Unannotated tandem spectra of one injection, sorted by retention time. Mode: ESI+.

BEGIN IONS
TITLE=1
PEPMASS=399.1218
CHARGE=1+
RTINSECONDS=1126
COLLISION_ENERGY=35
160.056 27
237.126 100
279.003 5
382.097 2
END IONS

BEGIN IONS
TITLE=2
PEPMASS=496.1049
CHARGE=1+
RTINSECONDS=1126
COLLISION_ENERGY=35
271.300 7
283.144 3
297.089 6
314.777 7
334.287 3
339.220 5
375.041 42
398.798 39
426.959 4
476.573 6
477.561 9
479.087 100
480.178 10
485.878 3
END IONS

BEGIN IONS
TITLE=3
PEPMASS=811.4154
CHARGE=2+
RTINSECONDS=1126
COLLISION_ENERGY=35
308.276 4
456.155 2
666.145 16
666.952 4
680.121 67
680.997 15
722.761 16
723.646 5
727.526 2
728.354 3
736.348 47
737.001 100
737.975 4
788.167 23
789.085 7
792.826 4
793.624 12
801.957 8
994.409 4
995.456 3
1065.459 7
1066.423 5
1164.536 16
1165.584 16
1166.673 5
1221.625 8
1222.635 6
END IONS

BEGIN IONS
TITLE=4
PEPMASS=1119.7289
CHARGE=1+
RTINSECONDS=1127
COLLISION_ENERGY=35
488.050 40
499.883 7
970.159 60
1069.194 100
1087.445 15
END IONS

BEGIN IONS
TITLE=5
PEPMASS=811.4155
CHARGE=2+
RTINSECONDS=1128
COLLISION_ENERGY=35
308.337 2
666.241 10
666.977 3
680.128 50
681.019 11
722.352 3
723.091 11
727.860 4
736.694 100
737.484 25
787.799 6
788.539 17
793.169 6
794.073 5
801.792 4
994.417 3
995.411 4
1065.408 6
1066.473 5
1164.571 13
1165.578 14
1166.516 4
1221.489 4
1222.606 7
1223.614 2
END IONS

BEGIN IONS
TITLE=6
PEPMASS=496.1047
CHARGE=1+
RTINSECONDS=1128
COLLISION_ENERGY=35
150.942 2
163.173 7
227.210 5
267.088 7
283.246 5
304.320 8
351.354 12
392.809 30
406.100 15
409.146 24
414.047 3
441.942 22
450.218 14
452.465 5
467.708 12
471.947 10
475.935 24
477.151 16
478.137 100
478.941 88
479.988 17
487.007 35
END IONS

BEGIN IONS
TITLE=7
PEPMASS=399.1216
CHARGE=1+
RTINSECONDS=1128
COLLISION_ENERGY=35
160.045 29
237.057 100
279.197 9
345.110 3
381.278 4
END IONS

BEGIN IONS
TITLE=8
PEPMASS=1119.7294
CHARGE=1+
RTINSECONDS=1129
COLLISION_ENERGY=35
407.747 14
763.347 100
889.558 15
962.862 35
1013.630 35
1078.139 34
END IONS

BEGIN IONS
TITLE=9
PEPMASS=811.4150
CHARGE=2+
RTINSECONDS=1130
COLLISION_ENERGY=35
308.350 3
666.124 15
667.053 4
679.810 21
680.521 43
681.395 3
722.322 4
723.071 13
727.731 3
728.372 2
736.669 100
737.504 27
787.745 6
788.654 22
793.150 6
793.966 9
801.952 4
994.354 4
995.477 4
1065.503 5
1066.452 6
1164.490 12
1165.513 14
1166.511 4
1221.599 4
1222.541 5
1223.615 3
END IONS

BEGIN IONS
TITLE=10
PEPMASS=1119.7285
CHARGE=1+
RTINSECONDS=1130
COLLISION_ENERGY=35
877.529 15
948.466 76
1086.744 100
1091.394 81
END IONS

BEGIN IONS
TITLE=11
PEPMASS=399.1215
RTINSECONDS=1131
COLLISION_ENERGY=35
160.147 33
237.097 100
279.037 13
381.316 2
END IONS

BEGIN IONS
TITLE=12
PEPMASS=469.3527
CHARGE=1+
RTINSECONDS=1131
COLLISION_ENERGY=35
172.973 17
208.965 31
228.158 19
229.160 20
235.131 13
278.167 33
292.228 20
301.188 16
305.975 16
307.093 27
338.657 41
340.333 15
342.997 17
352.959 12
375.963 24
389.348 21
405.131 14
411.882 43
421.295 21
422.992 100
425.393 17
432.826 12
438.275 47
439.334 24
451.668 31
453.954 28
455.250 25
460.233 40
END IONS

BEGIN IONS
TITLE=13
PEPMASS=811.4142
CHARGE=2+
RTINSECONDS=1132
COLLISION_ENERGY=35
308.256 2
456.231 2
666.150 14
666.934 4
680.132 54
680.942 11
722.651 11
723.485 3
727.819 6
736.654 100
737.498 26
787.866 8
788.524 18
793.276 8
793.945 5
801.786 6
994.544 4
995.577 3
1065.530 7
1066.499 5
1164.528 14
1165.569 15
1166.610 4
1221.578 5
1222.581 6
1223.624 3
END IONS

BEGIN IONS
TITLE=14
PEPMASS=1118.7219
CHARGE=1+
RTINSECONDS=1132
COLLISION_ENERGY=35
699.054 21
746.454 63
762.516 47
810.594 100
843.926 30
877.491 40
1086.488 44
END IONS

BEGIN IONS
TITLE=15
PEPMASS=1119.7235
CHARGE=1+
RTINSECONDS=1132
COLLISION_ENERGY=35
485.950 31
598.416 42
649.231 12
712.652 40
786.554 11
837.207 21
892.296 16
1005.464 14
1079.078 100
END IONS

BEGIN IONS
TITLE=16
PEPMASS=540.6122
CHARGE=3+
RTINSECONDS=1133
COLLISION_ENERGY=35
170.205 23
208.066 25
284.219 65
307.293 9
310.027 11
312.487 42
325.113 40
327.498 10
344.182 42
371.043 22
404.277 12
411.763 30
413.146 27
423.233 11
441.244 24
443.574 30
472.601 16
490.045 17
491.307 59
522.328 25
523.210 53
532.100 54
732.290 71
735.954 26
736.649 83
759.920 100
808.535 16
1065.137 26
END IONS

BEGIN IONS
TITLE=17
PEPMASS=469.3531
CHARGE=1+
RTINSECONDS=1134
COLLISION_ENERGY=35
178.073 7
244.985 8
305.260 22
306.018 7
307.241 9
322.057 14
339.875 18
352.227 9
362.889 11
365.653 15
370.963 5
388.303 30
393.230 3
397.017 9
403.282 13
412.202 5
423.043 100
425.671 45
426.375 2
426.976 11
427.876 2
433.220 4
437.876 7
451.111 11
452.198 21
454.281 7
455.261 23
END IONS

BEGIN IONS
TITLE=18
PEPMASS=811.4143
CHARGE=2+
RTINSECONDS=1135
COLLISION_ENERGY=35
308.300 3
456.242 3
666.059 15
666.972 3
671.550 2
680.149 58
681.038 10
722.692 15
723.610 3
727.577 5
728.460 3
736.306 48
736.936 100
737.919 3
787.832 11
788.539 18
793.562 14
801.845 5
994.340 3
995.581 2
1065.478 10
1066.425 5
1067.464 2
1164.531 18
1165.576 12
1166.500 6
1221.487 7
1222.605 5
END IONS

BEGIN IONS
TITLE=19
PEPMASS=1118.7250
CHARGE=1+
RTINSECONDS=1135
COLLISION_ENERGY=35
458.809 16
635.608 17
938.336 17
949.131 8
968.106 15
1086.519 78
1087.170 100
END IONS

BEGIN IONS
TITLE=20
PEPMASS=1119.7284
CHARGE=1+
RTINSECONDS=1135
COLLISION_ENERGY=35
362.866 100
678.822 19
733.006 72
934.005 28
968.600 28
1101.715 98
END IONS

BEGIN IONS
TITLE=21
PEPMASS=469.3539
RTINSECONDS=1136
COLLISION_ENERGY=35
145.002 3
204.152 3
230.117 8
232.218 6
235.161 16
247.094 3
295.260 6
303.988 5
307.131 6
323.206 3
325.257 3
342.819 8
357.110 2
376.731 13
381.377 3
409.218 7
412.676 9
414.484 6
423.081 100
424.967 7
437.118 4
439.259 12
450.671 23
451.353 5
456.863 3
461.045 12
END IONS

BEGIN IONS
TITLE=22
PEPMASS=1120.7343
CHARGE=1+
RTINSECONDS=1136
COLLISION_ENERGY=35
349.255 13
352.126 3
433.035 5
666.039 4
683.085 7
738.405 5
747.510 6
778.115 25
781.264 9
791.449 19
836.292 3
863.350 12
877.632 26
878.670 10
879.444 3
964.767 15
990.060 100
994.854 3
1007.575 15
1010.657 5
1062.567 17
1071.039 26
1077.707 6
1088.948 29
1093.759 20
END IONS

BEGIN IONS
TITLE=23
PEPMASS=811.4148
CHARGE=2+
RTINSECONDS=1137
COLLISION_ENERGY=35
308.257 3
538.170 2
666.163 12
666.974 3
680.167 48
681.000 13
722.763 14
723.658 2
728.096 7
736.684 100
737.454 30
788.196 16
788.977 6
793.627 7
794.357 3
801.734 6
994.452 3
995.433 5
1065.489 5
1066.483 6
1164.521 11
1165.563 15
1166.570 4
1221.543 4
1222.487 6
1223.558 2
END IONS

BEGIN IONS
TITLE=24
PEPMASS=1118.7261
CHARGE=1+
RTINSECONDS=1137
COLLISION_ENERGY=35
972.902 37
1100.661 100
END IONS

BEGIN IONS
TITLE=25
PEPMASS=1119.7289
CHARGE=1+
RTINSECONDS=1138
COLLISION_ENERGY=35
675.380 36
693.307 95
748.081 39
803.583 13
1008.374 48
1046.080 20
1074.617 100
END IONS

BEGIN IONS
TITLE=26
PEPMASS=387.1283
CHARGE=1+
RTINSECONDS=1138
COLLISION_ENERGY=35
369.025 100
END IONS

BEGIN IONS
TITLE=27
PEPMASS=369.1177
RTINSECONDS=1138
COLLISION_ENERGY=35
175.060 7
177.208 2
207.119 100
327.244 2
350.995 29
END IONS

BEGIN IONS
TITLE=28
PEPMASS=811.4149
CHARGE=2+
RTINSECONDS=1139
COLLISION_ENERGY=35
308.165 4
439.265 3
665.812 8
666.509 12
680.094 72
680.868 16
722.621 18
723.629 4
727.656 7
728.555 4
736.344 79
736.988 100
737.976 5
788.172 30
789.048 6
793.161 8
793.855 6
801.698 8
802.540 3
994.418 6
995.373 4
1065.513 8
1066.479 7
1164.507 25
1165.518 16
1166.487 5
1221.557 9
1222.504 9
END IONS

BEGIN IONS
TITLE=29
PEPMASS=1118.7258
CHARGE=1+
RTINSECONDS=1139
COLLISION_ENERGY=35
741.259 27
828.451 64
1005.474 27
1075.852 17
1100.842 100
END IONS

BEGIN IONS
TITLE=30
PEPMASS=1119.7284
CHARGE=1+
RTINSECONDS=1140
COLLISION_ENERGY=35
776.337 100
813.898 42
969.467 12
1086.929 79
END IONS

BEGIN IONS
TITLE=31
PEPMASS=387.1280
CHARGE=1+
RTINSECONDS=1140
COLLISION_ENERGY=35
207.255 2
369.122 100
371.429 3
END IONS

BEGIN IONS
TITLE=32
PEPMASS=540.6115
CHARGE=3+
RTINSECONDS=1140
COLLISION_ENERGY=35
182.748 11
185.032 11
213.204 10
215.170 6
250.181 15
325.996 13
330.375 4
358.856 5
367.136 9
401.240 18
404.808 14
408.193 3
425.308 12
475.301 29
479.143 15
482.166 7
494.479 6
498.062 75
503.953 13
509.266 3
522.328 19
523.355 6
531.268 5
626.327 24
632.503 38
736.263 100
767.745 18
874.698 19
END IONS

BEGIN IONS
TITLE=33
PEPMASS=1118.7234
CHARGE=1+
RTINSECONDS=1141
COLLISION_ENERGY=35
666.644 73
986.379 85
1087.225 100
1091.369 47
END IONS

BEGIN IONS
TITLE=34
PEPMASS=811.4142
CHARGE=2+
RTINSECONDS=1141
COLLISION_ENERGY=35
308.140 4
439.054 3
456.164 3
538.375 3
666.088 18
666.937 4
671.570 3
679.827 35
680.505 52
722.722 20
723.457 3
727.879 9
736.254 65
737.017 100
738.040 3
787.887 10
788.575 22
793.263 12
794.009 6
801.732 6
994.441 4
1065.470 8
1066.450 9
1164.477 22
1165.570 18
1166.629 5
1221.534 8
1222.633 9
END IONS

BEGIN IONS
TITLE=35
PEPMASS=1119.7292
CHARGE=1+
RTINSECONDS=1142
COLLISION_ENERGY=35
768.670 24
1092.526 100
1101.360 93
END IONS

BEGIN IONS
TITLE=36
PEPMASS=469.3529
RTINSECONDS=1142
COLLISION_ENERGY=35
145.154 19
188.924 11
199.234 9
210.095 13
210.940 39
217.043 7
287.329 13
303.084 8
306.943 11
308.157 18
311.038 7
323.070 26
340.119 96
357.274 22
366.904 6
370.427 8
371.232 12
375.769 21
388.196 17
395.742 12
407.132 14
408.971 24
414.655 16
422.880 100
425.366 9
437.126 9
450.935 30
460.885 37
END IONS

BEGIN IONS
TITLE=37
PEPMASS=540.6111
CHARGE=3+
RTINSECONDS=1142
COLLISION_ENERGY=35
213.192 8
228.339 8
284.816 43
287.314 15
326.158 14
327.046 47
330.150 33
332.310 20
360.251 15
394.210 26
412.048 20
420.186 16
425.171 5
450.404 25
455.229 7
461.160 11
469.098 15
477.108 15
491.190 40
494.458 25
518.806 23
522.213 30
523.288 29
572.471 43
626.559 20
736.397 100
808.565 10
975.542 15
END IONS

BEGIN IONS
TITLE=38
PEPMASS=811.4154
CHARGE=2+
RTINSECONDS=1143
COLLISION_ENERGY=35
308.201 3
538.243 2
666.184 12
667.070 2
679.828 25
680.475 26
681.411 2
722.298 7
723.095 10
727.719 4
728.545 2
736.627 100
737.446 19
788.109 20
788.988 4
793.151 7
793.983 5
801.792 5
994.443 4
995.545 2
1065.479 7
1066.458 5
1164.543 15
1165.590 12
1166.539 3
1221.570 6
1222.622 6
END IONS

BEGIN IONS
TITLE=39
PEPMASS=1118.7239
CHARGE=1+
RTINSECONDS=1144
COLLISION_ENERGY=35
801.609 50
835.846 100
855.968 13
956.394 68
1008.723 13
1018.579 60
1100.760 27
END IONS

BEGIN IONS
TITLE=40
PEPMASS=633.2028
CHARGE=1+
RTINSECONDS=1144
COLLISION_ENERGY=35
291.063 14
308.222 4
308.945 37
452.893 8
471.011 100
END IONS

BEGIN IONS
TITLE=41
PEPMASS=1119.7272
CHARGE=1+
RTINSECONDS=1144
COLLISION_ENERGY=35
654.666 33
784.539 33
834.839 31
849.442 30
891.234 100
957.934 30
987.150 34
1077.379 40
1089.395 23
1104.911 53
END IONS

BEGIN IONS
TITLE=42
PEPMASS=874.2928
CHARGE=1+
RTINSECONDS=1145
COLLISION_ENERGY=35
263.154 9
294.079 3
351.332 3
411.135 9
421.231 7
440.327 14
455.959 8
468.672 4
477.166 6
545.394 2
582.709 10
585.620 3
599.727 3
609.435 11
610.123 5
632.863 28
704.971 3
730.339 15
743.658 10
800.487 100
829.781 9
856.415 16
857.132 26
END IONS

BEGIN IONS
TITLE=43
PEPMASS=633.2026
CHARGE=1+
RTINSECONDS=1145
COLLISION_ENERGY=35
291.035 23
309.013 47
452.989 6
470.472 8
471.094 100
END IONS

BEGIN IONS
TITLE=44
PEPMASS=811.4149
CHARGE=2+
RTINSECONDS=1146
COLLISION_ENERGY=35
308.179 4
666.171 18
667.004 5
679.858 21
680.537 58
681.400 4
722.754 12
723.382 9
728.012 10
736.572 48
737.206 100
788.482 31
793.652 14
794.610 4
801.731 4
802.417 4
994.341 4
995.553 5
1065.623 6
1066.515 8
1067.515 2
1164.552 12
1165.563 23
1166.663 6
1221.713 7
1222.608 8
1223.622 4
1359.660 2
END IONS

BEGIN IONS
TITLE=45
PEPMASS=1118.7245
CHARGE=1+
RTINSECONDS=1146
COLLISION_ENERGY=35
533.453 23
871.094 48
1025.965 67
1054.397 65
1086.227 100
1087.130 54
END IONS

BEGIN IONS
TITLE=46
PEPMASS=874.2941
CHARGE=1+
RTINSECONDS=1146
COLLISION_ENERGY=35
365.379 20
382.306 15
423.144 21
454.335 35
488.034 23
520.335 16
538.214 41
561.943 22
632.545 27
634.987 22
637.891 29
654.385 35
688.630 16
722.186 21
729.070 40
729.959 72
742.619 39
744.527 27
753.784 38
755.013 32
800.433 100
815.919 33
819.739 29
836.236 46
837.716 30
851.917 32
857.119 68
858.894 23
END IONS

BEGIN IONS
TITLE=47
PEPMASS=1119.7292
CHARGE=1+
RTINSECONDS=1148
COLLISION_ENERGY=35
446.316 100
487.483 99
664.241 30
920.992 48
END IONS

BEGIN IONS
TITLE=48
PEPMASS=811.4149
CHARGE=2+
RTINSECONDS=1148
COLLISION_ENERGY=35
308.196 5
626.319 3
665.797 10
666.519 14
671.304 3
680.085 75
680.976 14
722.686 20
723.619 5
727.499 4
728.264 4
736.412 100
737.045 90
737.961 4
788.213 25
788.940 7
793.383 9
794.070 6
801.780 9
994.451 7
995.501 4
1065.488 10
1066.420 7
1164.504 24
1165.575 20
1166.496 6
1221.562 8
1222.528 7
END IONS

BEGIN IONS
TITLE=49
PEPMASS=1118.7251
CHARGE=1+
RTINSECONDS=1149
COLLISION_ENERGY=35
708.856 9
952.863 4
957.257 4
1005.697 7
1013.106 31
1027.891 23
1086.730 100
1100.838 39
END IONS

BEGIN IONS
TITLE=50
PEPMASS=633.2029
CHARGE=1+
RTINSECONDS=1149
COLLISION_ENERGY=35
291.148 17
309.029 50
453.093 3
470.540 16
471.150 100
504.190 2
END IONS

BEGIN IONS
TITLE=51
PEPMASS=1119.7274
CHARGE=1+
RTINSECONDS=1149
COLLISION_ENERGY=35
669.220 23
755.251 100
814.138 42
822.092 27
END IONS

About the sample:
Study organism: Brassica oleracea var. capitata
Mass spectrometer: LTQ-FT (Thermo Fisher Scientific)
Run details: organism: Brassica oleracea var. capitata; cultivar: K7-705; tissue: leaf
Title: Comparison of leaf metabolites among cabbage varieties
